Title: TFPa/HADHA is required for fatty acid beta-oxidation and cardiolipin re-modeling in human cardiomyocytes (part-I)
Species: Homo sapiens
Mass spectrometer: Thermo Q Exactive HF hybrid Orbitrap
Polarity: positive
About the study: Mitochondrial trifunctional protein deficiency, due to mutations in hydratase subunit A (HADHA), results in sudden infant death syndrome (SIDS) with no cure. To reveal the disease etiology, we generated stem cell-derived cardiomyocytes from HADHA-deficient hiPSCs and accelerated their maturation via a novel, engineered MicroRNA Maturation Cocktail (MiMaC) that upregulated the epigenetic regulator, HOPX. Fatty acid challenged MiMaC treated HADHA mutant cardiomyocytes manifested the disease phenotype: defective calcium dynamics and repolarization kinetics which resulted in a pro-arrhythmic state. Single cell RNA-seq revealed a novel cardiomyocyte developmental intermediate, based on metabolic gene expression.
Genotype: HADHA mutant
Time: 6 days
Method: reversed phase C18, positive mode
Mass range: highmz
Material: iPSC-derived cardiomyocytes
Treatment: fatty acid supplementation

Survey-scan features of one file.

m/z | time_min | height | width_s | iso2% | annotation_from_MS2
1460.1045 | 5.39 | 5.3e6 | 4 | 49 |
1520.3955 | 5.39 | 4.6e6 | 5 | 40 |
1519.9334 | 5.39 | 4.3e6 | 4 | 52 |
1520.8016 | 5.39 | 9.1e5 | 4 | - |
1899.9469 | 5.39 | 6.4e5 | 3 | - |
1919.4211 | 5.39 | 5.9e5 | 5 | - |
1520.7365 | 5.39 | 5.3e5 | 4 | - |
1517.2109 | 5.39 | 5.2e5 | 2 | - |
1915.4341 | 5.39 | 9.3e5 | 3 | - |
1537.6183 | 5.39 | 7.8e5 | 4 | 73 |
1491.1089 | 5.39 | 7.1e5 | 2 | - |
1520.5937 | 5.39 | 6.1e5 | 3 | - |
1506.1399 | 5.39 | 5.5e5 | 4 | - |
1435.0635 | 5.39 | 4.3e5 | 4 | - |
1550.1330 | 5.40 | 3.1e7 | 4 | 51 |
1923.4380 | 5.40 | 9.0e5 | 4 | - |
1536.5907 | 5.40 | 7.8e5 | 3 | - |
1503.9977 | 5.40 | 7.3e5 | 3 | - |
1926.4284 | 5.40 | 6.4e5 | 4 | - |
1910.4181 | 5.40 | 5.1e5 | 3 | - |
1929.9177 | 5.41 | 8.0e5 | 3 | - |
1920.9266 | 5.41 | 3.9e5 | 4 | - |
1570.1771 | 5.44 | 7.0e7 | 3 | - |
1580.1059 | 5.44 | 6.6e6 | 3 | 55 |
1553.1425 | 5.44 | 6.0e6 | 4 | - |
1600.1482 | 5.44 | 4.0e6 | 3 | 58 |
1502.1135 | 5.44 | 3.3e6 | 3 | 53 |
1514.1380 | 5.44 | 2.9e6 | 8 | - |
1488.1299 | 5.44 | 1.7e6 | 4 | - |
1547.4119 | 5.44 | 1.2e6 | 3 | - |
1558.1837 | 5.44 | 9.8e5 | 5 | - |
1942.9222 | 5.44 | 4.7e5 | 4 | - |
1924.9278 | 5.44 | 4.5e5 | 5 | - |
1924.4364 | 5.44 | 4.3e5 | 5 | - |
1945.9229 | 5.44 | 4.1e5 | 3 | - |
1940.4171 | 5.44 | 3.6e5 | 3 | - |
1546.1781 | 5.45 | 1.6e8 | 3 | 48 |
1576.1485 | 5.45 | 9.2e6 | 4 | 74 |
1541.0972 | 5.45 | 5.3e6 | 4 | - |
1529.1348 | 5.45 | 3.6e6 | 8 | - |
1533.0946 | 5.45 | 1.9e6 | 3 | 42 |
1568.1639 | 5.45 | 1.9e6 | 4 | - |
1532.0802 | 5.45 | 1.0e6 | 3 | - |
1516.0898 | 5.45 | 8.5e5 | 4 | - |
1477.0904 | 5.45 | 6.4e5 | 3 | - |
1957.4341 | 5.45 | 5.2e5 | 5 | 91 |
1592.1513 | 5.45 | 5.2e5 | 3 | - |
1606.1180 | 5.45 | 5.0e5 | 4 | - |
1573.6454 | 5.45 | 4.0e5 | 2 | - |
1946.4219 | 5.45 | 3.8e5 | 3 | - |
1493.1960 | 5.45 | 3.6e5 | 5 | - |
1968.4392 | 5.45 | 3.6e5 | 3 | - |
1620.1929 | 5.45 | 7.1e6 | 3 | - |
1596.1927 | 5.46 | 5.8e7 | 3 | 53 |
1537.1407 | 5.46 | 1.2e7 | 4 | 34 |
1560.1245 | 5.46 | 2.4e6 | 5 | - |
1557.1962 | 5.46 | 1.7e6 | 2 | - |
1544.1711 | 5.46 | 9.0e5 | 1 | - |
1626.1552 | 5.46 | 6.9e5 | 5 | 58 |
1281.8432 | 5.46 | 5.5e5 | 3 | - |
1567.1113 | 5.46 | 5.3e5 | 5 | - |
1498.1214 | 5.46 | 5.0e5 | 5 | - |
1958.9305 | 5.46 | 4.5e5 | 4 | - |
1572.1925 | 5.47 | 1.2e8 | 4 | 48 |
1536.1347 | 5.47 | 6.6e6 | 4 | - |
1594.1775 | 5.47 | 2.4e6 | 6 | - |
1646.2077 | 5.47 | 1.7e6 | 4 | 74 |
1572.4270 | 5.47 | 9.5e5 | 4 | - |
1604.1742 | 5.47 | 8.9e5 | 6 | - |
1618.1734 | 5.47 | 8.6e5 | 3 | - |
1501.0812 | 5.47 | 6.3e5 | 4 | - |
1582.6741 | 5.47 | 3.9e5 | 3 | - |
1525.1403 | 5.48 | 1.5e6 | 4 | - |
1519.2077 | 5.48 | 8.4e5 | 4 | - |
1586.1374 | 5.48 | 6.7e5 | 6 | - |
1559.1072 | 5.49 | 2.5e6 | 6 | - |
1534.1848 | 5.49 | 1.4e6 | 4 | - |
1519.0928 | 5.49 | 1.1e6 | 5 | - |
1583.2075 | 5.49 | 9.4e5 | 8 | - |
1584.1019 | 5.49 | 6.5e5 | 4 | - |
1201.8792 | 5.49 | 3.8e5 | 6 | - |
1518.0865 | 5.51 | 8.8e5 | 4 | - |
1558.0978 | 5.51 | 2.0e6 | 5 | - |
1585.1175 | 5.51 | 8.7e5 | 6 | - |
1346.0928 | 5.52 | 3.8e5 | 4 | 51 |
1580.1987 | 5.55 | 2.1e6 | 4 | 65 |
1478.1168 | 5.55 | 1.7e6 | 4 | 44 |
1576.2071 | 5.55 | 1.0e6 | 4 | - |
1514.1431 | 5.55 | 9.6e5 | 5 | - |
1599.2158 | 5.56 | 5.1e6 | 5 | 19 |
1504.1361 | 5.57 | 6.9e6 | 4 | 45 |
1436.0667 | 5.57 | 2.6e6 | 4 | 39 |
1526.1155 | 5.57 | 1.8e6 | 4 | - |
1444.0727 | 5.57 | 7.1e5 | 5 | 38 |
1625.2361 | 5.57 | 3.9e5 | 3 | - |
1305.8015 | 5.57 | 1.2e6 | 4 | 31 |
1283.8206 | 5.57 | 8.1e5 | 5 | 35 |
1458.0532 | 5.57 | 7.0e5 | 3 | 49 |
1524.1376 | 5.57 | 6.7e5 | 3 | - |
1606.2189 | 5.57 | 5.7e5 | 3 | 50 |
1540.1608 | 5.57 | 5.4e5 | 2 | - |
1500.0996 | 5.57 | 5.0e5 | 5 | - |
1331.8177 | 5.58 | 7.8e5 | 4 | 32 |
1508.0816 | 5.59 | 2.2e6 | 6 | - |
1309.8361 | 5.59 | 5.1e5 | 5 | 28 |
1456.0748 | 5.59 | 4.6e5 | 4 | - |
1550.1207 | 5.59 | 4.3e5 | 6 | - |
1486.0898 | 5.60 | 9.8e6 | 3 | - |
1554.1471 | 5.60 | 8.7e6 | 4 | 50 |
1528.1322 | 5.60 | 3.5e6 | 5 | 88 |
1580.1656 | 5.60 | 3.2e6 | 4 | 49 |
1470.0885 | 5.60 | 7.9e5 | 6 | 43 |
1608.1097 | 5.60 | 4.5e5 | 4 | - |
1558.0844 | 5.61 | 5.7e6 | 5 | 56 |
1520.1009 | 5.61 | 2.8e6 | 5 | 50 |
1494.0877 | 5.61 | 2.4e6 | 4 | - |
1462.0886 | 5.61 | 1.6e6 | 3 | 44 |
1506.0786 | 5.61 | 1.5e6 | 2 | - |
1542.1370 | 5.61 | 5.6e5 | 4 | - |
1537.2776 | 5.61 | 5.3e5 | 3 | - |
1482.0876 | 5.61 | 5.2e5 | 4 | 80 |
1436.1355 | 5.61 | 4.6e5 | 3 | - |
1589.1704 | 5.61 | 4.3e5 | 2 | - |
1536.3260 | 5.61 | 4.2e5 | 4 | 47 |
1941.8659 | 5.61 | 3.8e5 | 4 | - |
1536.1002 | 5.62 | 4.4e7 | 4 | 50 |
1533.0917 | 5.62 | 5.5e5 | 4 | - |
1512.1016 | 5.63 | 2.9e7 | 4 | 44 |
1488.0997 | 5.63 | 7.6e6 | 5 | 39 |
1562.1150 | 5.63 | 7.2e6 | 3 | 44 |
1906.8668 | 5.63 | 4.3e5 | 5 | - |
1534.0864 | 5.64 | 4.3e6 | 4 | - |
1584.1109 | 5.64 | 1.9e6 | 5 | 54 |
1561.1025 | 5.64 | 1.5e6 | 5 | - |
1588.1372 | 5.64 | 7.2e5 | 3 | - |
1918.3616 | 5.64 | 5.3e5 | 5 | - |
1944.3747 | 5.64 | 5.1e5 | 4 | - |
1943.8700 | 5.64 | 5.0e5 | 4 | 46 |
1610.1300 | 5.64 | 4.9e5 | 6 | 57 |
1933.3810 | 5.64 | 4.6e5 | 5 | - |
1685.1569 | 5.64 | 4.5e5 | 3 | 59 |
1933.8782 | 5.64 | 3.8e5 | 4 | 40 |
1335.8511 | 5.65 | 5.6e5 | 3 | 41 |
1357.8333 | 5.66 | 7.7e5 | 4 | 40 |
1464.1731 | 5.68 | 3.1e6 | 3 | - |
1507.1870 | 5.68 | 4.3e5 | 4 | - |
1480.1721 | 5.68 | 3.9e5 | 3 | 35 |
1263.8304 | 5.70 | 4.0e6 | 4 | 31 | C65H119N2O21+
1556.1916 | 5.70 | 3.9e6 | 4 | - |
1532.2009 | 5.70 | 3.6e6 | 4 | 48 |
1490.1709 | 5.70 | 1.7e6 | 5 | - |
1514.1710 | 5.70 | 1.5e6 | 4 | - |
1440.1736 | 5.70 | 1.3e6 | 3 | 42 |
1608.2275 | 5.70 | 1.3e6 | 4 | 28 |
1285.8121 | 5.70 | 1.2e6 | 4 | 26 |
1494.1826 | 5.70 | 4.9e5 | 2 | - |
1562.1361 | 5.70 | 4.3e5 | 4 | - |
1259.7965 | 5.70 | 4.0e5 | 5 | - |
1245.8193 | 5.70 | 3.7e5 | 4 | 33 |
1549.1616 | 5.70 | 3.6e5 | 2 | - |
1518.0948 | 5.72 | 4.9e5 | 6 | - |
1624.2257 | 5.72 | 3.8e6 | 3 | 54 |
1496.1118 | 5.72 | 3.2e6 | 4 | - |
1466.1868 | 5.72 | 2.0e6 | 5 | 41 |
1582.2166 | 5.72 | 1.9e6 | 4 | - |
1491.1890 | 5.72 | 1.6e6 | 5 | - |
1606.2153 | 5.72 | 1.6e6 | 4 | - |
1470.0921 | 5.72 | 1.4e6 | 4 | - |
1541.2133 | 5.72 | 1.2e6 | 3 | - |
1237.8144 | 5.72 | 1.2e6 | 4 | 33 | C63H117N2O21+
1546.1536 | 5.72 | 1.0e6 | 4 | 73 |
1528.1015 | 5.72 | 9.1e5 | 5 | - |
1446.1277 | 5.72 | 7.0e5 | 3 | 39 |
1488.1097 | 5.72 | 6.9e5 | 3 | - |
1526.1484 | 5.72 | 5.7e5 | 3 | - |
1494.1061 | 5.72 | 4.6e5 | 4 | - |
1542.1054 | 5.72 | 4.3e5 | 8 | - |
1560.1269 | 5.72 | 3.8e5 | 5 | - |
1574.2028 | 5.72 | 3.6e5 | 4 | - |
1558.2154 | 5.73 | 5.9e6 | 4 | 43 |
1564.1685 | 5.73 | 5.3e6 | 5 | 50 |
1504.1091 | 5.73 | 3.6e6 | 5 | 42 |
1478.0945 | 5.73 | 3.1e6 | 4 | 46 |
1538.1550 | 5.73 | 3.0e6 | 4 | - |
1472.1444 | 5.73 | 2.8e6 | 5 | 43 |
1522.1496 | 5.73 | 1.7e6 | 5 | - |
1516.2056 | 5.73 | 1.6e6 | 6 | - |
1586.1359 | 5.73 | 9.6e5 | 5 | - |
1452.0784 | 5.73 | 8.7e5 | 4 | 44 |
1502.0800 | 5.73 | 4.7e5 | 4 | - |
1568.1201 | 5.76 | 1.3e6 | 4 | 56 |
1492.2052 | 5.77 | 5.0e6 | 4 | 42 |
1498.1590 | 5.77 | 4.8e6 | 4 | 46 |
1594.1407 | 5.77 | 2.9e6 | 4 | 51 |
1584.2283 | 5.77 | 1.8e6 | 5 | 38 |
1590.1906 | 5.77 | 1.6e6 | 5 | 42 |
1524.1704 | 5.77 | 1.4e6 | 5 | 33 |
1530.1209 | 5.77 | 1.4e6 | 4 | 37 |
1684.1745 | 5.77 | 8.6e5 | 3 | 59 |
1518.2024 | 5.77 | 8.1e5 | 7 | - |
1650.2424 | 5.77 | 6.8e5 | 3 | 50 |
1616.1118 | 5.77 | 6.4e5 | 4 | 70 |
1620.1563 | 5.77 | 6.2e5 | 3 | 56 |
1612.1619 | 5.77 | 5.0e5 | 5 | 46 |
1526.0881 | 5.78 | 5.1e5 | 7 | - |
1543.2192 | 5.78 | 3.8e5 | 4 | - |
1429.0834 | 5.80 | 4.8e5 | 4 | - |
1549.1717 | 5.80 | 4.2e5 | 4 | - |
1214.9822 | 5.83 | 1.2e6 | 3 | 39 |
1236.9640 | 5.83 | 1.1e6 | 3 | 40 |
1342.9277 | 5.83 | 1.0e6 | 3 | 46 |
1426.0610 | 5.86 | 1.4e6 | 3 | 55 |
1544.1167 | 5.86 | 9.1e5 | 5 | - |
1378.0641 | 5.86 | 4.2e5 | 3 | 46 |
1364.9897 | 5.86 | 3.8e5 | 3 | 47 |
1448.0424 | 5.86 | 3.7e5 | 2 | 56 |
1404.0795 | 5.87 | 5.4e6 | 4 | 43 |
1494.0923 | 5.87 | 6.7e5 | 3 | 98 |
1472.1058 | 5.87 | 2.5e6 | 4 | 44 |
1537.1324 | 5.87 | 3.8e5 | 2 | - |
1476.0743 | 5.89 | 1.4e6 | 4 | 61 |
1454.0949 | 5.90 | 2.2e7 | 3 | 47 |
1564.1669 | 5.90 | 1.2e7 | 3 | 55 |
1522.1197 | 5.90 | 6.0e6 | 3 | 46 |
1590.1830 | 5.90 | 2.7e6 | 4 | 60 |
1430.0942 | 5.90 | 2.5e6 | 3 | 40 |
1624.2249 | 5.90 | 2.1e6 | 2 | 57 |
1461.1736 | 5.90 | 1.7e6 | 3 | 40 |
1571.2435 | 5.90 | 1.1e6 | 2 | 44 |
1582.1793 | 5.90 | 9.7e5 | 3 | 48 |
1594.1351 | 5.90 | 8.6e5 | 4 | 53 |
1546.1234 | 5.90 | 7.6e5 | 4 | - |
1586.1441 | 5.90 | 7.6e5 | 5 | - |
1355.8765 | 5.90 | 7.2e5 | 4 | 37 |
1650.2387 | 5.90 | 7.1e5 | 2 | 54 |
1377.8586 | 5.90 | 6.7e5 | 5 | 30 |
1492.1053 | 5.90 | 5.1e5 | 2 | - |
1597.2596 | 5.90 | 4.4e5 | 2 | - |
1504.1107 | 5.90 | 2.7e7 | 4 | 50 |
1511.1899 | 5.90 | 4.3e6 | 4 | 50 |
1526.0882 | 5.90 | 1.6e6 | 4 | 63 |
1537.2082 | 5.90 | 1.1e6 | 3 | 42 |
1487.1967 | 5.90 | 7.5e5 | 4 | 43 |
1534.1652 | 5.90 | 6.0e5 | 4 | - |
1550.1527 | 5.90 | 4.5e5 | 2 | - |
1480.1101 | 5.93 | 7.6e6 | 4 | 52 |
1530.1237 | 5.93 | 5.2e6 | 4 | 54 |
1574.2090 | 5.93 | 2.1e6 | 3 | - |
1464.1345 | 5.93 | 9.8e5 | 3 | 66 |
1514.1506 | 5.93 | 1.1e7 | 4 | 58 |
1540.1666 | 5.95 | 7.5e6 | 4 | 45 |
1524.2002 | 5.95 | 6.0e6 | 3 | 45 |
1490.1526 | 5.95 | 4.6e6 | 3 | 47 |
1536.1317 | 5.95 | 2.5e6 | 3 | - |
1548.1382 | 5.95 | 1.7e6 | 5 | - |
1502.0886 | 5.95 | 1.1e6 | 5 | - |
1521.2281 | 5.95 | 9.8e5 | 3 | 38 |
1556.1375 | 5.95 | 9.2e5 | 3 | - |
1558.1680 | 5.95 | 8.7e5 | 2 | - |
1552.1035 | 5.95 | 7.9e5 | 3 | 71 |
1529.0998 | 5.95 | 5.3e5 | 5 | - |
1570.1241 | 5.95 | 5.0e5 | 4 | 42 |
1547.2444 | 5.95 | 4.2e5 | 5 | 37 |
1562.1455 | 5.97 | 1.6e6 | 5 | - |
1512.1295 | 5.97 | 9.4e5 | 3 | - |
1580.1519 | 5.97 | 5.9e5 | 2 | - |
1560.1974 | 5.97 | 5.3e5 | 3 | - |
1550.2123 | 5.98 | 9.7e6 | 3 | 49 |
1538.1442 | 5.98 | 1.4e6 | 7 | - |
1588.1617 | 5.98 | 5.0e5 | 4 | - |
1572.1958 | 5.99 | 1.6e6 | 3 | - |
1573.1743 | 5.99 | 1.1e6 | 3 | - |
1599.2860 | 5.99 | 7.6e5 | 2 | - |
1584.2202 | 6.01 | 2.6e6 | 4 | - |
1586.2290 | 6.01 | 1.5e6 | 4 | 74 |
1539.1498 | 6.01 | 1.2e6 | 6 | - |
1548.1958 | 6.01 | 4.7e5 | 4 | - |
1568.6818 | 6.01 | 4.2e5 | 4 | - |
1614.1789 | 6.01 | 4.2e5 | 4 | 66 |
1561.1211 | 6.01 | 3.8e5 | 4 | - |
1621.2627 | 6.01 | 3.7e5 | 3 | - |
1576.2270 | 6.02 | 6.1e7 | 4 | 51 |
1598.2070 | 6.02 | 8.6e6 | 3 | 50 |
1517.1703 | 6.02 | 3.3e6 | 8 | 21 |
1204.4031 | 6.02 | 1.8e6 | 3 | - |
1598.7103 | 6.02 | 1.6e6 | 3 | 27 |
1543.1855 | 6.02 | 1.4e6 | 3 | 19 |
1587.7142 | 6.02 | 1.0e6 | 3 | - |
1568.1940 | 6.02 | 8.8e5 | 7 | 56 |
1577.4088 | 6.02 | 7.9e5 | 1 | - |
1573.2692 | 6.02 | 7.1e5 | 4 | 41 |
1628.1695 | 6.02 | 6.4e5 | 3 | 84 |
1576.4612 | 6.02 | 5.7e5 | 1 | 52 |
1611.7194 | 6.02 | 4.2e5 | 2 | 62 |
1624.2233 | 6.04 | 6.6e5 | 4 | 71 |
1602.6986 | 6.04 | 4.5e5 | 4 | 55 |
1589.6868 | 6.05 | 7.6e5 | 2 | - |
1983.9946 | 6.05 | 3.9e5 | 3 | - |
1576.9861 | 6.05 | 3.8e5 | 2 | - |
1983.4812 | 6.05 | 3.6e5 | 3 | - |
1602.2401 | 6.05 | 9.0e6 | 4 | 50 |
1610.2415 | 6.05 | 9.7e5 | 5 | 60 |
1592.1881 | 6.05 | 5.6e5 | 7 | 89 |
1558.1796 | 6.06 | 1.7e7 | 3 | 50 |
1580.1564 | 6.06 | 4.8e6 | 3 | 61 |
1584.1940 | 6.06 | 4.6e6 | 4 | 52 |
1606.1749 | 6.06 | 1.6e6 | 8 | 57 |
1498.1210 | 6.06 | 1.1e6 | 4 | 47 |
1628.2645 | 6.06 | 6.0e5 | 3 | 42 |
1580.6701 | 6.06 | 5.1e5 | 5 | - |
1974.4729 | 6.06 | 4.7e5 | 4 | - |
1522.1153 | 6.06 | 4.6e5 | 5 | - |
1566.1478 | 6.08 | 3.1e6 | 4 | 50 |
1614.1570 | 6.08 | 5.1e5 | 4 | 58 |
1540.1325 | 6.09 | 1.3e7 | 4 | 49 |
1588.1326 | 6.09 | 1.2e6 | 4 | - |
1562.1102 | 6.10 | 4.6e6 | 4 | 52 |
1524.1346 | 6.10 | 1.0e6 | 5 | 47 |
1584.0940 | 6.10 | 1.0e6 | 3 | 54 |
1569.2006 | 6.10 | 6.8e5 | 2 | - |
1490.1166 | 6.11 | 3.1e6 | 2 | 41 |
1512.0982 | 6.11 | 1.3e6 | 3 | 44 |
1509.1723 | 6.11 | 4.2e5 | 3 | 7 |
1534.0787 | 6.12 | 4.8e5 | 3 | - |
1440.1011 | 6.13 | 6.7e5 | 3 | 39 |
1462.0830 | 6.13 | 4.6e5 | 3 | 43 |
1231.0553 | 6.17 | 5.5e5 | 3 | 41 |
1359.8492 | 6.17 | 1.9e7 | 4 | 34 |
1466.1162 | 6.17 | 7.4e5 | 3 | 40 |
1474.1208 | 6.17 | 4.4e5 | 4 | 47 |
1488.0978 | 6.17 | 4.0e5 | 3 | - |
1333.8330 | 6.20 | 8.8e6 | 4 | 32 |
1337.8668 | 6.20 | 6.1e6 | 4 | 37 |
1514.1124 | 6.20 | 3.9e6 | 4 | 62 |
1311.8509 | 6.20 | 2.9e6 | 3 | 32 |
1524.1256 | 6.20 | 2.0e6 | 4 | - |
1530.1240 | 6.20 | 9.9e5 | 4 | - |
1542.1894 | 6.20 | 7.8e5 | 3 | 36 |
1536.0917 | 6.20 | 7.4e5 | 5 | 100 |
1545.1017 | 6.20 | 7.1e5 | 6 | - |
1891.9008 | 6.20 | 5.6e5 | 3 | - |
1568.1995 | 6.20 | 5.6e5 | 4 | 65 |
1560.1913 | 6.20 | 5.2e5 | 4 | 41 |
1892.4016 | 6.20 | 4.9e5 | 4 | - |
1500.1364 | 6.21 | 1.3e7 | 3 | 49 |
1492.1319 | 6.21 | 1.1e7 | 3 | 45 |
1895.4020 | 6.21 | 5.1e5 | 3 | - |
1518.6168 | 6.21 | 3.9e5 | 3 | 28 |
1899.3999 | 6.21 | 3.9e5 | 4 | - |
1508.1410 | 6.22 | 4.2e6 | 4 | 49 |
1522.1173 | 6.22 | 3.4e6 | 4 | - |
1518.1429 | 6.22 | 1.9e6 | 3 | 44 |
1531.1289 | 6.22 | 9.4e5 | 4 | 26 |
1544.0930 | 6.22 | 6.0e5 | 6 | - |
1891.3990 | 6.22 | 4.4e5 | 3 | - |
1892.9057 | 6.22 | 4.4e5 | 3 | 69 |
1522.6190 | 6.22 | 3.9e5 | 4 | 27 |
1526.1512 | 6.23 | 2.0e6 | 4 | 46 |
1534.1696 | 6.23 | 9.4e5 | 5 | 31 |
1540.1265 | 6.23 | 7.0e5 | 4 | - |
1548.1334 | 6.24 | 6.4e5 | 4 | 59 |
1265.8495 | 6.32 | 8.5e5 | 4 | 29 |
1287.8311 | 6.32 | 8.0e5 | 5 | 31 |
1534.1595 | 6.38 | 8.6e5 | 3 | 56 |
1556.1400 | 6.38 | 5.3e5 | 4 | 56 |
1508.1442 | 6.39 | 7.0e5 | 3 | 50 |
1530.1245 | 6.40 | 4.4e5 | 3 | - |
1587.2168 | 6.52 | 9.7e5 | 3 | 63 |
1482.1250 | 6.52 | 4.5e5 | 3 | 51 |
1565.2346 | 6.53 | 2.6e6 | 4 | 54 |
1460.1422 | 6.53 | 7.7e5 | 3 | 46 |
1618.2844 | 6.53 | 5.1e5 | 4 | - |
1655.2396 | 6.53 | 3.7e5 | 6 | - |
1543.2521 | 6.54 | 3.5e6 | 4 | 52 |
1242.0045 | 6.54 | 8.7e5 | 4 | - |
1528.1697 | 6.54 | 8.4e5 | 4 | 46 |
1608.2755 | 6.54 | 5.0e5 | 3 | - |
1606.7909 | 6.54 | 4.4e5 | 4 | - |
1626.3621 | 6.55 | 1.1e7 | 3 | 57 |
1648.3445 | 6.55 | 3.1e6 | 4 | 59 |
1611.2772 | 6.55 | 2.3e6 | 4 | 55 |
1633.2583 | 6.55 | 1.4e6 | 4 | 58 |
1517.2361 | 6.55 | 9.2e5 | 3 | 66 |
1539.2196 | 6.55 | 5.8e5 | 5 | 69 |
1569.2696 | 6.55 | 5.0e5 | 4 | 52 |
1648.8533 | 6.55 | 4.0e5 | 4 | 18 |
1600.3478 | 6.56 | 6.2e6 | 3 | 56 |
1585.2644 | 6.56 | 6.7e5 | 3 | - |
1636.3406 | 6.56 | 4.3e5 | 3 | 89 |
1656.2442 | 6.56 | 3.9e5 | 5 | 32 |
1622.3317 | 6.57 | 1.9e6 | 4 | 64 |
1574.3350 | 6.57 | 1.1e6 | 3 | 56 |
1228.9973 | 6.57 | 8.0e5 | 4 | - |
1635.8464 | 6.57 | 4.8e5 | 4 | 64 |
1597.3133 | 6.59 | 5.4e5 | 4 | 14 |
1212.0384 | 6.78 | 6.5e5 | 3 | 37 |
1262.0530 | 6.78 | 3.8e5 | 3 | - |
1339.8863 | 6.83 | 7.9e5 | 4 | 35 |
1362.8706 | 6.84 | 1.5e6 | 4 | - |
1361.8679 | 6.85 | 1.9e6 | 4 | - |
